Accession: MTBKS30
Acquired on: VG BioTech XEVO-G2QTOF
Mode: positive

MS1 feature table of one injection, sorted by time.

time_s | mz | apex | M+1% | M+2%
233 | 1222.304 | 4.6e2 | - | -
234 | 1203.381 | 3.9e2 | - | -
234 | 1274.219 | 3.9e2 | - | -
234 | 440.252 | 6.5e2 | - | -
234 | 412.219 | 4.9e2 | - | -
234 | 309.118 | 6.3e2 | - | -
235 | 1275.240 | 5.3e2 | - | -
235 | 440.247 | 4.5e2 | - | -
235 | 649.118 | 8.8e2 | - | -
235 | 1274.213 | 4.1e2 | - | -
235 | 129.054 | 5.7e2 | - | -
235 | 433.146 | 5.3e2 | - | -
235 | 608.291 | 5.0e2 | - | -
236 | 440.255 | 4.9e2 | - | -
236 | 1221.309 | 5.8e2 | - | -
237 | 363.140 | 1.0e3 | - | -
237 | 370.241 | 5.4e2 | - | -
237 | 614.165 | 8.2e2 | - | -
237 | 163.132 | 9.1e2 | - | -
237 | 649.103 | 5.1e2 | - | -
237 | 163.136 | 5.3e2 | - | -
237 | 130.966 | 4.4e2 | - | -
237 | 467.117 | 4.3e2 | - | -
238 | 467.111 | 4.0e2 | - | -
238 | 169.978 | 4.4e2 | - | -
238 | 363.142 | 7.2e2 | - | -
238 | 387.202 | 4.4e2 | - | -
239 | 209.154 | 4.8e2 | - | -
239 | 323.127 | 5.5e2 | - | -
239 | 207.138 | 4.0e2 | - | -
239 | 169.974 | 3.9e2 | - | -
239 | 613.161 | 6.6e2 | - | -
239 | 341.140 | 4.8e2 | - | -
239 | 128.950 | 4.5e2 | - | -
239 | 227.164 | 7.3e2 | 13 | -
239 | 504.197 | 4.0e2 | - | -
239 | 569.246 | 4.0e2 | - | -
240 | 209.151 | 5.5e2 | - | -
240 | 206.082 | 4.5e2 | - | -
240 | 405.127 | 5.9e2 | 22 | -
